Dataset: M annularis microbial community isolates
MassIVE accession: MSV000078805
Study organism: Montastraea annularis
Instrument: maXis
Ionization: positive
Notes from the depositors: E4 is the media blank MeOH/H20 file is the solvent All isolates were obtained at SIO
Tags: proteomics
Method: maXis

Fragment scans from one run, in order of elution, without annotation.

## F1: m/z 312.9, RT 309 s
m (5-30%) at m/z 229.9.
s (>30%) at m/z 294.9 / 276.9 / 312.9 / 211.0 / 259.9 / 268.4 / 236.9 / 185.0 / 224.9 / 269.9 / 309.1 / 260.9 / 293.9.

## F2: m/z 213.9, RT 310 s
s (>30%) at m/z 126.0 / 191.1 / 147.0 / 182.1 / 173.0 / 193.1 / 183.4 / 197.3 / 164.9 / 173.9 / 200.9 / 134.0 / 180.5 / 202.4.

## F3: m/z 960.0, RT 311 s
m (5-30%) at m/z 900.6.
s (>30%) at m/z 960.0 / 872.9 / 845.7 / 803.7 / 274.9 / 829.6 / 888.1 / 937.0 / 881.6 / 874.6 / 766.1 / 877.6 / 786.1.

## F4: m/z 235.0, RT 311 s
m (5-30%) at m/z 158.9 / 213.0 / 218.9 / 217.0 / 217.9 / 203.0 / 164.5.
s (>30%) at m/z 198.9 / 235.0 / 200.9 / 216.9 / 196.9 / 171.1 / 191.9.

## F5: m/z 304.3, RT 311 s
s (>30%) at m/z 304.3 / 256.9 / 245.9 / 128.0 / 265.9 / 126.4 / 282.2 / 255.0 / 260.9 / 231.4 / 263.9 / 283.9 / 252.9 / 301.9.

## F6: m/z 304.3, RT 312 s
s (>30%) at m/z 304.3 / 299.9 / 212.2 / 273.6 / 242.9 / 251.9 / 288.9 / 224.9 / 267.9 / 269.9 / 291.9 / 213.9 / 245.9 / 241.9.

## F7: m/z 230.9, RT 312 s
s (>30%) at m/z 218.4 / 186.5 / 231.1 / 212.9 / 208.9 / 203.0 / 192.4 / 164.0 / 171.0 / 200.9 / 206.5 / 165.0 / 191.1 / 140.9.

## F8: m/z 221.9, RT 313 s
s (>30%) at m/z 180.9 / 134.9 / 196.9 / 143.0 / 199.0 / 189.0 / 198.0 / 162.9 / 210.9 / 193.6 / 116.4 / 201.4 / 178.9 / 201.0.

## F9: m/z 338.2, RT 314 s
m (5-30%) at m/z 296.6 / 310.9 / 329.2 / 289.9 / 320.9 / 313.6 / 304.9 / 299.9 / 312.9 / 277.9.
s (>30%) at m/z 338.2 / 294.9 / 276.9 / 296.9.

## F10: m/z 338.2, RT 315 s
s (>30%) at m/z 338.2 / 276.9 / 312.9 / 272.4 / 239.9 / 258.9 / 281.9 / 296.9 / 305.9 / 186.0 / 302.4 / 317.9 / 128.0 / 290.9.

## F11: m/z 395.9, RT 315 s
s (>30%) at m/z 377.9 / 354.9 / 292.9 / 348.4 / 338.9 / 329.9 / 295.2 / 328.2 / 381.5 / 360.4 / 284.9 / 311.9 / 308.9 / 329.2.

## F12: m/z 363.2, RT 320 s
m (5-30%) at m/z 280.4 / 336.9 / 310.4 / 318.4 / 322.9 / 302.9 / 304.2 / 328.4 / 320.9 / 337.0 / 312.9 / 315.6.
s (>30%) at m/z 363.2 / 329.9.
